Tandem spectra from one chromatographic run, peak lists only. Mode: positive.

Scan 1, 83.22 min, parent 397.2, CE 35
moz <- c(165.2, 197.2, 208.9, 213.0, 227.1, 237.2, 239.2, 255.2, 269.3, 285.2, 308.6, 330.3, 337.3, 339.3, 351.4, 352.8, 376.4, 378.4, 379.3)
int <- c(731, 338, 501, 486, 423, 461, 552, 703, 305, 350, 322, 428, 476, 697, 441, 492, 351, 988, 10000)

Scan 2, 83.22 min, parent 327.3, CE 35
moz <- c(228.1, 250.2, 282.3, 292.2, 297.2, 310.2, 311.0)
int <- c(502, 860, 834, 552, 423, 10000, 432)

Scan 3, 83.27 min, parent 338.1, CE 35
moz <- c(95.8, 135.0, 136.0, 163.0, 201.1, 206.9, 226.3, 228.0, 243.1, 254.4, 278.2, 296.7, 303.2, 310.2, 315.1, 319.2, 320.3, 321.4)
int <- c(9189, 1494, 2429, 461, 534, 404, 313, 381, 10000, 571, 337, 452, 1542, 541, 332, 2125, 4077, 3301)

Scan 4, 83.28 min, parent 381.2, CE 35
moz <- c(308.2, 335.2, 363.2, 364.4)
int <- c(1072, 380, 10000, 312)

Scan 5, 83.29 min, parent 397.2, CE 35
moz <- c(122.8, 145.0, 187.2, 195.2, 204.9, 213.0, 229.3, 239.3, 240.9, 265.2, 267.1, 269.2, 281.3, 283.0, 296.3, 297.3, 307.0, 309.2, 323.1, 325.0, 334.3, 339.1, 351.0, 365.3, 378.5, 379.3, 380.4, 387.9)
int <- c(535, 1292, 891, 498, 684, 548, 778, 505, 567, 523, 877, 510, 1169, 638, 509, 967, 1460, 942, 562, 935, 662, 1132, 548, 478, 4275, 10000, 919, 468)

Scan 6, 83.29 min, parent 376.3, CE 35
moz <- c(122.5, 151.1, 157.1, 179.0, 182.0, 199.3, 209.2, 223.1, 250.2, 262.0, 305.4, 308.5, 313.2, 319.0, 323.2, 327.4, 328.9, 331.4, 332.4, 335.0, 340.2, 341.2, 344.6, 345.2, 348.1, 358.2, 359.1, 367.6)
int <- c(563, 547, 833, 895, 715, 638, 765, 601, 1222, 679, 2217, 3567, 547, 1061, 564, 787, 767, 575, 758, 953, 908, 10000, 1329, 546, 2217, 7178, 5449, 992)

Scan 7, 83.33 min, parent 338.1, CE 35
moz <- c(95.9, 134.9, 136.0, 243.1, 279.3, 303.3, 319.2, 320.2, 321.2)
int <- c(8374, 606, 1722, 10000, 311, 609, 928, 1781, 1423)

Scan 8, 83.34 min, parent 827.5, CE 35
moz <- c(447.4, 536.4, 665.3)
int <- c(392, 1667, 10000)

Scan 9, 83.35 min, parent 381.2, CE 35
moz <- c(290.7, 308.4, 363.2)
int <- c(379, 1205, 10000)

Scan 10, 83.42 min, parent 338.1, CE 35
moz <- c(95.8, 134.8, 136.0, 201.0, 243.1, 303.3, 319.3, 320.2, 321.4)
int <- c(9341, 643, 1897, 318, 10000, 735, 1035, 1294, 836)

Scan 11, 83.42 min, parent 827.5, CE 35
moz <- c(447.3, 536.3, 665.4)
int <- c(527, 1591, 10000)

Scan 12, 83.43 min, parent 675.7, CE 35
moz <- c(233.2, 247.2, 269.9, 286.7, 332.3, 369.3, 386.1, 417.3, 426.0, 427.3, 431.0, 436.1, 467.2, 488.1, 497.4, 513.6, 525.4, 530.7, 539.7, 545.3, 560.0, 595.1, 602.6, 631.3, 632.2, 645.7, 657.2, 658.6)
int <- c(1193, 1812, 1409, 1595, 1312, 3628, 1876, 1220, 1339, 1542, 945, 1488, 3516, 2627, 1045, 2927, 847, 1410, 4907, 1913, 2190, 1135, 3613, 4539, 2280, 1021, 10000, 1006)

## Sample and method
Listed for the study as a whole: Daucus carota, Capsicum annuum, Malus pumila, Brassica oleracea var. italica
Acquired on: LTQ-FT (Thermo Fisher Scientific)
This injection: isolate: KDRI2022_SE62_KP009; organism: Capsicum annuum; tissue: fruit
Data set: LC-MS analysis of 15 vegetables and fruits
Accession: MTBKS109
